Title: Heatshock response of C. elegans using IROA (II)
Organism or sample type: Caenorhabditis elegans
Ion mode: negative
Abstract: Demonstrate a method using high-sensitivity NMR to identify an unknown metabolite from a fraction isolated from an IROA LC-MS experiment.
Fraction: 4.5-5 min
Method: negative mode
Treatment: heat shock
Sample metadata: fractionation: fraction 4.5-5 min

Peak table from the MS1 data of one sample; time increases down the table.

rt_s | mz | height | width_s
197 | 181.9313 | 1.7e5 | 40
197 | 133.0694 | 1.6e5 | 7
197 | 112.9989 | 1.4e5 | 18
197 | 135.0761 | 1.2e5 | 7
197 | 136.0794 | 7.8e4 | 6
197 | 112.9710 | 6.2e4 | 11
197 | 174.9270 | 4.3e4 | 21
197 | 514.8912 | 3.7e4 | 39
197 | 138.0861 | 3.7e4 | 5
197 | 119.0362 | 2.2e4 | 13
198 | 130.0505 | 4.0e5 | 6
198 | 172.8673 | 2.4e5 | 39
198 | 132.0573 | 2.1e5 | 6
198 | 135.0674 | 1.0e5 | 6
198 | 131.0279 | 8.8e4 | 8
198 | 198.0377 | 8.7e4 | 6
198 | 134.0640 | 7.5e4 | 6
198 | 310.8565 | 3.9e4 | 38
198 | 407.8709 | 3.7e4 | 38
198 | 200.0444 | 3.6e4 | 6
198 | 252.9023 | 3.6e4 | 45
198 | 321.8882 | 3.3e4 | 38
198 | 168.8749 | 2.8e4 | 36
198 | 212.9985 | 2.7e4 | 49
198 | 112.9400 | 2.3e4 | 41
198 | 85.0296 | 2.3e4 | 32
198 | 384.8831 | 2.2e4 | 9
199 | 209.1037 | 1.8e5 | 6
199 | 133.0607 | 1.5e5 | 6
199 | 131.0539 | 1.3e5 | 6
199 | 112.9820 | 1.2e5 | 19
199 | 174.9478 | 1.1e5 | 31
199 | 130.9832 | 1.1e5 | 47
199 | 210.1070 | 5.9e4 | 8
199 | 91.0151 | 3.8e4 | 17
199 | 138.8691 | 3.6e4 | 36
199 | 436.8771 | 3.6e4 | 34
199 | 266.9228 | 2.9e4 | 34
199 | 190.9191 | 2.8e4 | 38
199 | 245.0802 | 2.7e4 | 6
199 | 177.9516 | 2.6e4 | 41
199 | 302.8942 | 2.6e4 | 25
199 | 194.9236 | 2.6e4 | 38
200 | 211.1104 | 1.4e5 | 7
200 | 371.8996 | 8.1e4 | 40
200 | 462.8767 | 4.1e4 | 40
200 | 255.1090 | 4.1e4 | 5
200 | 257.1157 | 3.5e4 | 5
200 | 119.0286 | 3.5e4 | 5
200 | 450.8428 | 2.9e4 | 30
200 | 275.9051 | 2.7e4 | 32
200 | 174.9688 | 2.5e4 | 12
200 | 326.9188 | 2.4e4 | 21
200 | 128.0179 | 2.3e4 | 8
202 | 446.9042 | 1.1e5 | 38
202 | 430.8604 | 5.6e4 | 38
202 | 121.0352 | 5.4e4 | 7
202 | 118.0255 | 5.1e4 | 6
202 | 189.9308 | 3.9e4 | 45
202 | 122.0386 | 3.8e4 | 7
203 | 183.9270 | 1.0e5 | 37
203 | 90.9338 | 4.0e4 | 121
203 | 205.9311 | 3.7e4 | 122
203 | 294.8841 | 3.5e4 | 40
203 | 434.8702 | 2.5e4 | 23
203 | 309.1697 | 2.4e4 | 39
204 | 226.8005 | 1.2e5 | 25
204 | 345.9004 | 5.6e4 | 39
204 | 254.9405 | 3.6e4 | 40
204 | 266.9091 | 3.4e4 | 38
204 | 241.8913 | 3.1e4 | 36
204 | 184.8571 | 2.2e4 | 19
204 | 163.0032 | 2.1e4 | 20
205 | 233.9298 | 8.3e4 | 44
205 | 112.9537 | 2.2e4 | 34
205 | 439.8869 | 2.1e4 | 12
206 | 224.8027 | 1.7e5 | 24
206 | 196.0464 | 8.7e4 | 6
206 | 193.0361 | 5.3e4 | 7
206 | 339.8831 | 4.7e4 | 36
206 | 375.8422 | 4.1e4 | 37
206 | 297.8996 | 2.9e4 | 37
206 | 215.8678 | 2.9e4 | 20
206 | 159.1021 | 2.0e4 | 30
208 | 112.9989 | 1.5e5 | 8
208 | 174.9492 | 9.5e4 | 21
208 | 91.0125 | 4.5e4 | 11
208 | 213.1124 | 2.9e4 | 47
208 | 227.1281 | 2.6e4 | 37
208 | 237.9296 | 2.6e4 | 32
208 | 227.0917 | 2.3e4 | 27
209 | 113.9887 | 3.4e5 | 171
209 | 193.0272 | 2.0e5 | 7
209 | 190.0174 | 1.8e5 | 6
209 | 276.0167 | 1.2e5 | 7
209 | 112.9816 | 1.1e5 | 8
209 | 174.9484 | 1.0e5 | 48
209 | 112.9736 | 7.3e4 | 7
209 | 192.0240 | 7.0e4 | 6
209 | 196.0372 | 5.6e4 | 6
